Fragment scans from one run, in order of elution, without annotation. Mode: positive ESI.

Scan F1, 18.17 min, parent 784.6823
msms = [(489.241,56),(537.296,45),(576.116,50),(599.312,70),(599.508,47),(652.773,43),(671.456,62),(703.114,55),(723.129,42),(723.476,42),(724.334,45),(737.477,65),(738.385,69),(764.524,99),(765.220,100),(765.595,44),(767.175,43),(782.415,50)]

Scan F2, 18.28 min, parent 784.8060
msms = [(472.241,54),(599.273,47),(611.710,53),(649.928,81),(687.046,50),(699.114,94),(706.473,54),(721.303,59),(723.577,79),(736.251,54),(738.476,75),(739.409,70),(743.372,57),(763.954,49),(764.469,69),(765.418,51),(767.305,100),(771.367,61)]

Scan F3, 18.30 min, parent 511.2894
msms = [(212.991,32),(328.956,38),(379.240,38),(422.116,31),(431.197,78),(449.233,50),(451.426,33),(467.196,55),(468.106,31),(475.938,29),(488.473,37),(489.091,34),(492.109,39),(492.369,31),(492.933,68),(494.010,36),(495.220,100),(505.679,32)]

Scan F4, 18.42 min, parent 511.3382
msms = [(180.951,51),(327.092,44),(391.304,39),(413.335,52),(432.222,44),(434.934,39),(463.769,50),(465.817,43),(467.270,44),(473.815,41),(484.511,61),(490.069,51),(490.657,59),(493.234,73),(495.271,100),(501.060,51),(505.491,48),(508.183,43)]

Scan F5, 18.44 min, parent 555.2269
msms = [(423.160,42),(455.205,100),(455.769,37),(475.235,39),(476.284,61),(493.206,52),(495.719,41),(496.062,46),(511.231,77),(512.293,35),(513.058,46),(518.688,73),(536.023,73),(536.454,53),(537.043,37),(537.276,41),(539.301,53),(552.816,37)]

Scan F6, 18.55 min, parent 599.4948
msms = [(301.028,35),(450.523,37),(494.335,42),(494.712,37),(500.223,37),(511.241,45),(520.146,86),(530.854,38),(538.147,45),(552.683,40),(553.544,44),(555.083,100),(555.278,81),(556.151,46),(561.560,35),(577.803,37),(580.524,34),(582.236,39)]

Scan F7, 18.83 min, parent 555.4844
msms = [(435.116,31),(455.221,40),(456.086,44),(458.023,29),(467.252,50),(474.491,34),(476.252,46),(496.967,26),(497.141,40),(506.116,34),(508.162,44),(508.858,32),(509.789,27),(511.163,100),(529.369,31),(531.734,28),(537.220,27),(552.709,27)]

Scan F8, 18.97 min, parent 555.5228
msms = [(322.386,32),(398.834,28),(455.225,75),(462.651,32),(470.244,43),(492.265,56),(508.212,35),(509.757,32),(511.274,100),(513.247,40),(513.712,34),(524.647,32),(525.482,34),(527.732,46),(531.376,37),(537.867,29),(545.617,49),(552.084,44)]

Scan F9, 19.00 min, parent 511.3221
msms = [(413.212,68),(450.746,94),(455.835,65),(460.991,77),(467.253,49),(470.696,84),(471.678,63),(484.738,46),(486.703,67),(489.652,93),(492.281,53),(492.676,60),(493.234,80),(493.835,45),(495.356,64),(503.662,48),(505.399,57),(509.820,100)]

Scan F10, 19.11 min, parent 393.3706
msms = [(199.090,14),(201.178,9),(227.196,14),(230.964,8),(239.152,15),(241.178,11),(251.184,8),(267.161,20),(268.187,100),(269.147,25),(280.067,9),(283.241,8),(309.174,12),(322.263,10),(332.117,8),(335.286,16),(336.178,7),(376.345,13)]

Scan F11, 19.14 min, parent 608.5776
msms = [(190.116,9),(378.118,14),(452.242,14),(454.292,22),(455.335,9),(462.365,13),(465.147,11),(481.150,100),(481.380,52),(482.321,26),(514.772,16),(520.366,9),(549.959,17),(562.209,11),(562.960,15),(566.584,11),(581.990,10),(605.126,11)]

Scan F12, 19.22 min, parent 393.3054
msms = [(185.093,28),(199.112,12),(213.147,16),(215.053,13),(241.071,14),(265.099,24),(268.187,100),(269.142,38),(280.108,12),(283.178,11),(309.085,18),(335.108,24),(349.376,12),(365.678,18),(373.349,12),(374.861,13),(375.257,24),(376.295,13)]

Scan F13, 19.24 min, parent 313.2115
msms = [(109.124,49),(148.053,85),(159.109,60),(163.116,83),(170.178,75),(215.178,81),(220.991,47),(237.053,79),(238.804,75),(239.303,47),(240.303,64),(243.230,100),(253.147,56),(257.191,90),(268.241,56),(282.835,55),(288.744,49),(293.960,49)]

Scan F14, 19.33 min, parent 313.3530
msms = [(103.134,50),(111.068,100),(125.071,62),(145.053,28),(188.928,34),(199.022,34),(227.911,56),(228.076,40),(231.140,66),(253.146,43),(257.204,79),(267.210,62),(271.053,50),(278.241,34),(284.805,59),(290.834,60),(296.147,35),(311.241,53)]

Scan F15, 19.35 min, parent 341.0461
msms = [(109.897,52),(111.147,62),(136.995,31),(165.168,35),(177.022,40),(223.242,46),(229.147,33),(234.084,41),(247.209,100),(257.210,59),(265.244,50),(282.897,62),(293.772,41),(296.740,36),(321.928,38),(322.238,64),(327.366,35),(332.242,53)]

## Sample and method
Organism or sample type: Fungi
MS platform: amaZon X
Preparation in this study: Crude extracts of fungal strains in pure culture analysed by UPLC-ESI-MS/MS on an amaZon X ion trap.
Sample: setting: root endosphere isolate; material: crude extract of pure fungal culture; method: UPLC-ESI-MS/MS, amaZon X
Study: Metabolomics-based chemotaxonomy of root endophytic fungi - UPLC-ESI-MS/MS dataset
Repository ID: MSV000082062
